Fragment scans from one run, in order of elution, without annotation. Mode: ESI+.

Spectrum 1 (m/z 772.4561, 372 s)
<pre>
  201.1228 = 13
  230.1146 = 14
  244.1288 = 18
  245.1138 = 26
  326.2077 = 17
  360.1915 = 14
  473.2748 = 100
  474.2773 = 27
  769.3520 = 22
  772.4548 = 11
</pre>

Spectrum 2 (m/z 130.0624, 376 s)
<pre>
  95.0461 = 27
  101.0349 = 15
  102.0459 = 19
  103.0529 = 59
  105.0431 = 36
  105.0653 = 11
  106.0635 = 32
  117.0552 = 22
  128.0472 = 17
  130.0627 = 100
</pre>

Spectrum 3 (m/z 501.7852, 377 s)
<pre>
  128.0687 = 23
  136.0744 = 27
  170.0803 = 37
  185.1642 = 44
  188.0919 = 32
  213.1588 = 43
  229.1547 = 100
  286.1748 = 19
  383.2295 = 62
  399.2016 = 28
</pre>

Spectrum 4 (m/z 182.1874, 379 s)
<pre>
  97.9675 = 98
  100.9307 = 30
  108.0750 = 30
  115.0528 = 61
  116.9451 = 30
  117.9320 = 31
  144.0414 = 28
  174.1006 = 40
  180.1731 = 35
  182.1879 = 100
</pre>

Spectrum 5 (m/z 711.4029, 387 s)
<pre>
  199.1076 = 7
  227.1026 = 17
  245.1123 = 5
  298.1754 = 5
  344.1808 = 100
  345.1838 = 16
  397.2437 = 10
  496.3127 = 21
  497.3150 = 8
  583.3227 = 15
</pre>

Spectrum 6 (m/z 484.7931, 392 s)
<pre>
  132.1004 = 77
  180.1746 = 14
  181.1817 = 32
  297.1862 = 100
  297.6878 = 33
  298.1771 = 19
  345.7130 = 74
  346.2143 = 28
  397.2435 = 32
  473.2753 = 30
</pre>

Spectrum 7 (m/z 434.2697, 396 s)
<pre>
  116.0685 = 100
  120.0789 = 37
  128.0688 = 32
  129.1012 = 55
  132.1000 = 87
  229.1543 = 29
  247.1623 = 50
  295.1882 = 91
  296.1964 = 60
  395.2654 = 94
</pre>

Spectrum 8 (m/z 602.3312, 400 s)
<pre>
  130.0640 = 5
  217.1331 = 14
  229.1544 = 100
  230.1577 = 11
  245.1282 = 9
  376.2231 = 5
  473.2756 = 25
  474.2780 = 6
</pre>

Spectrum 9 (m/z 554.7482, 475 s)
<pre>
  130.0638 = 13
  133.0857 = 10
  136.0744 = 100
  137.0776 = 11
  159.0913 = 93
  160.0942 = 8
  247.1438 = 9
  322.1536 = 12
  350.1494 = 21
  513.2130 = 7
</pre>

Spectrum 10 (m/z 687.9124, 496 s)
<pre>
  133.0843 = 67
  148.0594 = 86
  177.1127 = 32
  201.1232 = 21
  211.1437 = 28
  261.1434 = 100
  326.2072 = 42
  461.2604 = 21
  614.3893 = 28
  614.8928 = 21
</pre>

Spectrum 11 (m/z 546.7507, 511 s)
<pre>
  102.0652 = 71
  109.0747 = 26
  124.0795 = 35
  130.0638 = 25
  131.0871 = 48
  133.0852 = 89
  136.0748 = 92
  146.0925 = 27
  159.0917 = 100
  177.1120 = 57
</pre>

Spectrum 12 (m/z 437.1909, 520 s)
<pre>
  96.0783 = 7
  119.0826 = 5
  129.1019 = 4
  135.0780 = 4
  144.0788 = 5
  303.1218 = 10
  385.2396 = 5
  409.7735 = 4
  435.3038 = 4
  437.1932 = 100
</pre>

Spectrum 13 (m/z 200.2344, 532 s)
<pre>
  96.0794 = 17
  98.0586 = 12
  114.9548 = 19
  114.9701 = 11
  124.9668 = 11
  158.0938 = 13
  160.1088 = 12
  196.2063 = 100
  197.2069 = 29
  200.2364 = 53
</pre>

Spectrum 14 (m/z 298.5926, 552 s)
<pre>
  100.0204 = 3
  117.0675 = 4
  143.0717 = 8
  144.0792 = 100
  145.0829 = 10
  161.0709 = 4
  178.0325 = 3
  190.0314 = 21
  195.0584 = 3
  256.0577 = 4
</pre>

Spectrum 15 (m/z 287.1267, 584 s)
<pre>
  97.0980 = 38
  111.0774 = 24
  132.1008 = 98
  144.0808 = 29
  161.0981 = 33
  222.1213 = 25
  226.2508 = 45
  234.1101 = 34
  251.2574 = 35
  283.2821 = 100
</pre>

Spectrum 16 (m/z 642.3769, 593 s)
<pre>
  133.0827 = 4
  182.1221 = 6
  357.1472 = 6
  574.3893 = 26
  574.4421 = 5
  575.3951 = 14
  576.3994 = 5
  596.3753 = 100
  597.3783 = 27
  598.3797 = 10
</pre>

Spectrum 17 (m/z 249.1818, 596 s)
<pre>
  96.0779 = 43
  103.0519 = 12
  110.0932 = 13
  120.0794 = 24
  124.0115 = 10
  137.0590 = 40
  180.1745 = 17
  193.1223 = 100
  210.2228 = 12
  249.1845 = 75
</pre>

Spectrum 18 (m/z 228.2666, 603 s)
<pre>
  95.0828 = 7
  96.0787 = 14
  105.0434 = 11
  108.0782 = 8
  145.9287 = 8
  214.0543 = 9
  224.2367 = 100
  225.2414 = 33
  226.2155 = 9
  228.2703 = 11
</pre>

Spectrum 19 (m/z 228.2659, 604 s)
<pre>
  96.0802 = 25
  113.9616 = 12
  116.0212 = 8
  128.9360 = 11
  132.0783 = 8
  181.0768 = 7
  188.0040 = 7
  224.2374 = 100
  225.2410 = 37
  226.2174 = 10
</pre>

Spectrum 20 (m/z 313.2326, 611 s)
<pre>
  96.0794 = 2
  105.0669 = 3
  144.0799 = 4
  158.9649 = 3
  161.0894 = 2
  170.0959 = 2
  171.1037 = 4
  184.1114 = 2
  240.2533 = 3
  313.2348 = 100
</pre>

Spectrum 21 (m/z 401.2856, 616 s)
<pre>
  96.0782 = 4
  182.1888 = 4
  184.8875 = 3
  194.1917 = 5
  222.2221 = 3
  281.2465 = 3
  287.1097 = 4
  296.2940 = 100
  297.2970 = 26
  401.2869 = 90
</pre>

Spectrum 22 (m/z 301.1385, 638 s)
<pre>
  95.0833 = 29
  111.1186 = 27
  128.1041 = 30
  136.1109 = 31
  174.9885 = 50
  176.1080 = 35
  222.2189 = 32
  257.2448 = 45
  275.1281 = 100
  301.1360 = 77
</pre>

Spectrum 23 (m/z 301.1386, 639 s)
<pre>
  95.0837 = 44
  96.0794 = 28
  105.0685 = 49
  107.0831 = 45
  123.1129 = 37
  144.0763 = 53
  179.1607 = 33
  236.0938 = 36
  236.1118 = 36
  301.1403 = 100
</pre>

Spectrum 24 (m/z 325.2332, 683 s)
<pre>
  105.0683 = 21
  112.0271 = 24
  116.0583 = 26
  131.0020 = 35
  139.0346 = 21
  144.0806 = 26
  156.1376 = 24
  282.2770 = 22
  283.2822 = 21
  325.2331 = 100
</pre>

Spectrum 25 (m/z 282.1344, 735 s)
<pre>
  207.0915 = 22
  208.0983 = 19
  214.0986 = 29
  215.1074 = 24
  222.1143 = 65
  223.1195 = 17
  229.1223 = 30
  231.1199 = 22
  243.1201 = 19
  252.1255 = 100
</pre>

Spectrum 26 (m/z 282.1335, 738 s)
<pre>
  200.0839 = 8
  207.0900 = 20
  214.0993 = 14
  215.1074 = 25
  222.1147 = 59
  223.1199 = 16
  229.1223 = 23
  231.1197 = 17
  243.1204 = 12
  252.1254 = 100
</pre>

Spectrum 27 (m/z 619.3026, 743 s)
<pre>
  119.0841 = 27
  120.0875 = 7
  133.0638 = 2
  304.2591 = 1
  311.1687 = 2
  337.3057 = 4
  598.3262 = 1
  601.2956 = 8
  602.2979 = 3
  619.3051 = 100
</pre>

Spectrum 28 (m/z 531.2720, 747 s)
<pre>
  112.0851 = 2
  119.0839 = 100
  120.0870 = 8
  133.0632 = 15
  135.0781 = 3
  141.1124 = 7
  142.1147 = 3
  263.1274 = 10
</pre>

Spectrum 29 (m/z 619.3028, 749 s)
<pre>
  119.0844 = 16
  120.0865 = 11
  158.9638 = 4
  175.9539 = 4
  197.9743 = 4
  226.9503 = 7
  265.9620 = 4
  415.2474 = 4
  553.2570 = 6
  619.3046 = 100
</pre>

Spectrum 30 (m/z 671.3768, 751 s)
<pre>
  112.0852 = 21
  119.0838 = 22
  120.0878 = 5
  133.0851 = 3
  141.1124 = 100
  142.1134 = 6
  267.1206 = 3
  323.1863 = 6
  531.2730 = 14
  532.2744 = 7
</pre>

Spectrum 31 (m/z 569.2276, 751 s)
<pre>
  129.0538 = 15
  133.0829 = 26
  158.9664 = 25
  177.1097 = 17
  226.9512 = 74
  301.2112 = 36
  371.2281 = 22
  447.1613 = 12
  477.1732 = 15
  569.2299 = 100
</pre>

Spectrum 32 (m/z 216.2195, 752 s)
<pre>
  95.0478 = 10
  95.0837 = 13
  96.0789 = 50
  112.1083 = 10
  124.9621 = 12
  159.1460 = 13
  169.0653 = 10
  182.1907 = 15
  210.2207 = 100
  211.2262 = 16
</pre>

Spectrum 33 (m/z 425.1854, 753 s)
<pre>
  133.0832 = 15
  220.2061 = 24
  220.9342 = 15
  222.0727 = 21
  222.2201 = 42
  301.2122 = 22
  329.1794 = 18
  353.2659 = 100
  354.2707 = 53
  422.2905 = 14
</pre>

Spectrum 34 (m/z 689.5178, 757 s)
<pre>
  239.2365 = 7
  313.2731 = 9
  353.2659 = 69
  354.2691 = 100
  355.2719 = 57
  356.2746 = 7
  359.2439 = 31
  359.7457 = 12
  360.2421 = 13
  524.3824 = 9
</pre>

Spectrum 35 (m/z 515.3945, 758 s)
<pre>
  185.0770 = 17
  231.1445 = 11
  240.1465 = 4
  350.2573 = 100
  350.7587 = 37
  351.2596 = 18
  359.2630 = 5
  387.2396 = 5
  398.2107 = 5
  515.3967 = 10
</pre>

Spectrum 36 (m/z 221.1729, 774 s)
<pre>
  95.0840 = 47
  96.0789 = 58
  96.9352 = 100
  97.0984 = 34
  97.9447 = 40
  114.9472 = 35
  119.0480 = 48
  159.9460 = 36
  196.2046 = 39
  210.2212 = 51
</pre>

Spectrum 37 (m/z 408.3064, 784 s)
<pre>
  120.0785 = 16
  137.0799 = 16
  150.0874 = 20
  151.0949 = 14
  164.1055 = 31
  178.1198 = 49
  206.1506 = 26
  221.1745 = 37
  250.1774 = 100
  266.1704 = 13
</pre>

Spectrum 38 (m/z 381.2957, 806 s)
<pre>
  95.0826 = 24
  107.9658 = 19
  109.0990 = 15
  112.0265 = 11
  135.1143 = 8
  158.9667 = 8
  338.3729 = 12
  342.2983 = 8
  368.3924 = 26
  381.2970 = 100
</pre>

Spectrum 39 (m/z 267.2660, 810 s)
<pre>
  95.0833 = 38
  96.0791 = 56
  109.0993 = 39
  126.9666 = 39
  135.9654 = 33
  145.9633 = 33
  158.9807 = 45
  190.0011 = 57
  264.2670 = 100
  265.2724 = 36
</pre>

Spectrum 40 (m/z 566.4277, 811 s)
<pre>
  158.9646 = 18
  226.9505 = 100
  254.1434 = 14
  294.9397 = 12
  362.9261 = 33
  387.2758 = 27
  387.7776 = 12
  388.2759 = 14
  388.7729 = 12
  430.9128 = 20
</pre>

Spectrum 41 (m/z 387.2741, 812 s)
<pre>
  95.0806 = 21
  107.9651 = 18
  149.0209 = 38
  184.8900 = 100
  241.0212 = 18
  249.9143 = 23
  252.8802 = 28
  315.2261 = 36
  341.1998 = 24
  385.2889 = 34
</pre>

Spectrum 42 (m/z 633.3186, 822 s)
<pre>
  111.0427 = 3
  119.0842 = 76
  120.0873 = 20
  133.0643 = 6
  134.0675 = 2
  226.9514 = 7
  580.3145 = 6
  581.3148 = 3
  612.3416 = 6
  633.3221 = 100
</pre>

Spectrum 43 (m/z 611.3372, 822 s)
<pre>
  95.0838 = 13
  119.0846 = 100
  120.0874 = 14
  183.1733 = 17
  283.2620 = 14
  329.2369 = 18
  406.3213 = 56
  415.2540 = 18
  434.3517 = 14
  609.3444 = 16
</pre>

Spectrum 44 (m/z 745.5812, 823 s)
<pre>
  119.0844 = 12
  141.1113 = 26
  226.9492 = 11
  265.9623 = 14
  381.2968 = 82
  382.3008 = 100
  383.3035 = 44
  387.2788 = 9
  566.9327 = 7
  709.3803 = 11
</pre>

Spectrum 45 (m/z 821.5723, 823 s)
<pre>
  98.0694 = 7
  112.0855 = 30
  119.0842 = 50
  120.0878 = 7
  141.1124 = 100
  142.1159 = 8
  679.4568 = 7
  681.4726 = 19
  722.5018 = 19
  723.5052 = 7
</pre>

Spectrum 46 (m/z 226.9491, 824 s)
<pre>
  96.0786 = 17
  96.9355 = 32
  97.9426 = 14
  114.9473 = 11
  126.9653 = 15
  128.9631 = 15
  137.9619 = 9
  141.9345 = 16
  224.2372 = 100
  225.2415 = 16
</pre>

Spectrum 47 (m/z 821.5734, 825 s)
<pre>
  112.0853 = 30
  119.0842 = 53
  120.0883 = 5
  141.1123 = 100
  142.1148 = 8
  226.9515 = 8
  681.4709 = 15
  682.4774 = 9
  722.4980 = 13
  723.5022 = 6
</pre>

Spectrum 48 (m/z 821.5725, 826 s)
<pre>
  98.0695 = 5
  112.0850 = 32
  119.0841 = 49
  120.0879 = 5
  141.1123 = 100
  142.1144 = 7
  681.4723 = 12
  682.4745 = 6
  722.4989 = 14
  723.5027 = 7
</pre>

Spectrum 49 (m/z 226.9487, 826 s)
<pre>
  96.0799 = 15
  96.9353 = 14
  97.9425 = 9
  99.0652 = 7
  114.9468 = 16
  137.9629 = 13
  138.9664 = 9
  141.9334 = 7
  224.2377 = 100
  225.2377 = 19
</pre>

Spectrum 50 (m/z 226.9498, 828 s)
<pre>
  96.0794 = 13
  96.9372 = 44
  97.9356 = 12
  110.0945 = 17
  114.9482 = 13
  116.9705 = 24
  126.9664 = 15
  137.9624 = 14
  224.2370 = 100
  225.2428 = 16
</pre>

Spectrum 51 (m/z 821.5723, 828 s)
<pre>
  112.0854 = 31
  119.0840 = 52
  120.0870 = 4
  141.1121 = 100
  142.1149 = 6
  679.4559 = 5
  681.4700 = 14
  682.4745 = 6
  722.4991 = 15
  723.4996 = 7
</pre>

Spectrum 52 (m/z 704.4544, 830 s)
<pre>
  119.0840 = 34
  120.0872 = 18
  121.0906 = 2
  158.9636 = 5
  226.9509 = 17
  362.9251 = 6
  419.1818 = 2
  430.9128 = 2
  683.4767 = 3
  704.4576 = 100
</pre>

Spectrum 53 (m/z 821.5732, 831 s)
<pre>
  98.0696 = 4
  112.0854 = 33
  119.0839 = 47
  120.0872 = 5
  141.1122 = 100
  142.1151 = 7
  681.4719 = 13
  682.4748 = 7
  722.4978 = 13
  723.5005 = 6
</pre>

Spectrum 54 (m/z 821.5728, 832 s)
<pre>
  98.0693 = 5
  112.0854 = 31
  119.0840 = 51
  141.1122 = 100
  142.1146 = 5
  679.4552 = 4
  681.4709 = 13
  682.4756 = 6
  722.4977 = 14
  723.5020 = 7
</pre>

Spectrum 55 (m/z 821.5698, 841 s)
<pre>
  98.0695 = 5
  112.0854 = 29
  119.0840 = 51
  120.0873 = 4
  141.1123 = 100
  142.1149 = 6
  681.4714 = 14
  682.4756 = 6
  722.4981 = 14
  723.5001 = 7
</pre>

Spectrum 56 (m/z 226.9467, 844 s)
<pre>
  96.9361 = 15
  114.9464 = 8
  128.9633 = 6
  137.9632 = 26
  139.9868 = 12
  141.0981 = 6
  141.9332 = 25
  209.1637 = 8
  224.2366 = 100
  225.2408 = 19
</pre>

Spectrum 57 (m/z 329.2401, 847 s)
<pre>
  97.1003 = 27
  105.0319 = 18
  109.0988 = 17
  120.0437 = 32
  129.9851 = 22
  153.1258 = 20
  285.2794 = 24
  326.3816 = 18
  327.3738 = 24
  329.2412 = 100
</pre>

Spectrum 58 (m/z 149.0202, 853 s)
<pre>
  95.0471 = 12
  95.0586 = 19
  103.9564 = 28
  106.9042 = 14
  116.9434 = 19
  120.0789 = 22
  121.0271 = 100
  123.0295 = 21
  133.9595 = 33
  149.0203 = 72
</pre>

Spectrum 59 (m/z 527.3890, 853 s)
<pre>
  112.0858 = 21
  141.1121 = 100
  158.9647 = 4
  184.8880 = 3
  226.9508 = 5
  252.1769 = 3
  252.8752 = 3
  312.2978 = 6
  320.8599 = 3
  527.3912 = 79
</pre>

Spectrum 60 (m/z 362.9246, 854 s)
<pre>
  99.0088 = 4
  151.0960 = 8
  158.9640 = 100
  170.1555 = 4
  184.8886 = 19
  226.9510 = 31
  251.1239 = 3
  252.8764 = 4
  361.1472 = 15
  361.2164 = 3
</pre>

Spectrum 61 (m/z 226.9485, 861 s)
<pre>
  96.0796 = 10
  97.0860 = 6
  98.0946 = 7
  100.0742 = 6
  116.9695 = 6
  126.9688 = 9
  144.0810 = 7
  181.0953 = 6
  224.2368 = 100
  225.2401 = 17
</pre>

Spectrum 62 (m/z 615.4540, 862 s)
<pre>
  133.0846 = 100
  141.1617 = 11
  144.0772 = 19
  158.9652 = 13
  166.0896 = 13
  177.1118 = 44
  188.1028 = 24
  226.9523 = 25
  232.1281 = 15
  415.2542 = 13
</pre>

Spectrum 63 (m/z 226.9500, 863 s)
<pre>
  96.0794 = 6
  96.9365 = 19
  110.0949 = 4
  114.9468 = 10
  137.9635 = 6
  152.1422 = 5
  155.9721 = 5
  169.9365 = 5
  224.2364 = 100
  225.2399 = 18
</pre>

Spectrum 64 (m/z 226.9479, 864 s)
<pre>
  96.0781 = 5
  96.9358 = 5
  97.0822 = 4
  99.0056 = 4
  107.0827 = 5
  112.0756 = 4
  158.0923 = 5
  209.1881 = 8
  224.2370 = 100
  225.2393 = 11
</pre>

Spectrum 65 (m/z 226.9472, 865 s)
<pre>
  96.0784 = 9
  96.9364 = 9
  110.0943 = 4
  114.9468 = 4
  116.9711 = 3
  126.9625 = 5
  128.9634 = 4
  141.9349 = 3
  224.2364 = 100
  225.2406 = 18
</pre>

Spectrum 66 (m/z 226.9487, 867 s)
<pre>
  96.0789 = 14
  96.9350 = 9
  97.0857 = 8
  110.0959 = 6
  114.9461 = 10
  118.0641 = 6
  127.9752 = 7
  224.2381 = 100
  224.2711 = 7
  225.2391 = 21
</pre>

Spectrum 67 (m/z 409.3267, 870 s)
<pre>
  133.0859 = 29
  134.9993 = 25
  141.1113 = 25
  184.8896 = 17
  195.1223 = 36
  196.1266 = 26
  366.4086 = 14
  405.1783 = 17
  407.2244 = 47
  409.3272 = 100
</pre>

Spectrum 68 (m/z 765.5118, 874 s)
<pre>
  98.0692 = 6
  112.0851 = 27
  119.0841 = 39
  141.1122 = 100
  142.1148 = 9
  158.9640 = 7
  226.9513 = 15
  625.4091 = 13
  626.4124 = 6
  666.4352 = 12
</pre>

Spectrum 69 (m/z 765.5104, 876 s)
<pre>
  98.0685 = 6
  112.0853 = 28
  119.0841 = 40
  141.1120 = 100
  142.1143 = 5
  226.9513 = 14
  625.4100 = 12
  626.4109 = 5
  666.4351 = 15
  667.4382 = 6
</pre>

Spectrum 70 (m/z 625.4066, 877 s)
<pre>
  119.0838 = 100
  157.0833 = 12
  158.9632 = 15
  226.9522 = 21
  439.2012 = 12
  489.4261 = 17
  495.2644 = 32
  551.3270 = 25
  607.3915 = 33
  608.3910 = 11
</pre>

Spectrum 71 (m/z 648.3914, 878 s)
<pre>
  119.0841 = 48
  120.0877 = 22
  158.9639 = 31
  226.9507 = 100
  242.9240 = 24
  243.9419 = 30
  362.9263 = 16
  435.3582 = 16
  645.4828 = 16
  648.3936 = 49
</pre>

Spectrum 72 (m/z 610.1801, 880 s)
<pre>
  141.1123 = 14
  147.0649 = 14
  221.0841 = 25
  226.9512 = 15
  266.9991 = 21
  281.0511 = 25
  299.0625 = 14
  355.0693 = 100
  356.0702 = 32
  357.0693 = 14
</pre>

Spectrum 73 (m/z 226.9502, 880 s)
<pre>
  95.0831 = 4
  96.0785 = 9
  110.0942 = 11
  117.0551 = 4
  127.9740 = 5
  131.0856 = 4
  138.9646 = 6
  184.8880 = 5
  224.2367 = 100
  225.2409 = 19
</pre>

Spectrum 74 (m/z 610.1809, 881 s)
<pre>
  147.0642 = 19
  221.0835 = 33
  239.0938 = 17
  266.9991 = 20
  281.0512 = 29
  285.0096 = 12
  299.0592 = 12
  355.0695 = 100
  356.0708 = 29
  357.0673 = 18
</pre>

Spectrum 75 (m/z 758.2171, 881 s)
<pre>
  147.0643 = 53
  149.0437 = 37
  221.0837 = 56
  281.0507 = 100
  299.0612 = 42
  341.0178 = 49
  355.0692 = 46
  415.0356 = 32
  429.0878 = 43
  503.1073 = 51
</pre>

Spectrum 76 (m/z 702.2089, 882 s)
<pre>
  119.0836 = 48
  158.9639 = 19
  223.0632 = 37
  226.9514 = 100
  281.0508 = 26
  341.0181 = 17
  355.0693 = 64
  362.9256 = 24
  371.1013 = 35
  429.0871 = 23
</pre>

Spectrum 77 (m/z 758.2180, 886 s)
<pre>
  147.0644 = 47
  149.0436 = 30
  221.0843 = 53
  281.0508 = 100
  299.0612 = 51
  341.0173 = 41
  355.0699 = 45
  415.0361 = 35
  429.0873 = 42
  503.1068 = 38
</pre>

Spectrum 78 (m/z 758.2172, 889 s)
<pre>
  147.0646 = 49
  149.0435 = 31
  221.0845 = 49
  281.0508 = 100
  299.0612 = 53
  341.0172 = 51
  355.0693 = 45
  415.0359 = 35
  429.0883 = 47
  503.1068 = 45
</pre>

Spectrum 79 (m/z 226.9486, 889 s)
<pre>
  96.0797 = 15
  97.0631 = 6
  110.0933 = 6
  126.9641 = 5
  134.0929 = 5
  145.1017 = 5
  158.9624 = 7
  184.1106 = 5
  224.2368 = 100
  225.2385 = 16
</pre>

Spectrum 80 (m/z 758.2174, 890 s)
<pre>
  147.0643 = 37
  149.0437 = 27
  221.0841 = 49
  281.0507 = 100
  299.0618 = 57
  341.0180 = 46
  355.0697 = 45
  415.0369 = 31
  429.0886 = 43
  503.1074 = 41
</pre>

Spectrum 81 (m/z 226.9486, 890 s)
<pre>
  96.0787 = 16
  100.0734 = 4
  110.0923 = 7
  115.0832 = 4
  117.9784 = 4
  125.0670 = 4
  144.0788 = 8
  196.2071 = 5
  224.2364 = 100
  225.2407 = 15
</pre>

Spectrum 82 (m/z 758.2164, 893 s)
<pre>
  147.0644 = 39
  149.0436 = 31
  221.0843 = 56
  281.0508 = 100
  299.0613 = 52
  341.0177 = 46
  355.0694 = 46
  415.0363 = 31
  429.0880 = 44
  503.1076 = 41
</pre>

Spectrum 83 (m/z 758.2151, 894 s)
<pre>
  147.0642 = 43
  149.0436 = 31
  221.0835 = 40
  281.0505 = 100
  299.0616 = 47
  341.0176 = 41
  355.0696 = 45
  415.0362 = 31
  429.0884 = 41
  503.1070 = 41
</pre>

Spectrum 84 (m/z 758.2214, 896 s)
<pre>
  147.0643 = 43
  149.0435 = 29
  221.0839 = 45
  281.0509 = 100
  299.0611 = 60
  341.0178 = 45
  355.0696 = 46
  415.0366 = 33
  429.0882 = 38
  503.1071 = 43
</pre>

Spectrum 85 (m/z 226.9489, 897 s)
<pre>
  96.0790 = 18
  97.9417 = 6
  107.0822 = 6
  110.0941 = 10
  114.9473 = 6
  120.0789 = 5
  155.0785 = 5
  158.0166 = 5
  224.2375 = 100
  225.2417 = 24
</pre>

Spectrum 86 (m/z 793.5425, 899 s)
<pre>
  112.0853 = 34
  119.0839 = 31
  133.0638 = 9
  141.1123 = 100
  142.1143 = 6
  239.2364 = 6
  517.3517 = 6
  651.4240 = 10
  694.4667 = 23
  695.4698 = 10
</pre>

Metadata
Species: Xenorhabdus
Acquired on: impact
Preparation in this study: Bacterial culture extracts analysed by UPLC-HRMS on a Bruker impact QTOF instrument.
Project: Xenorhabdus Photorhabdus GoetheUni
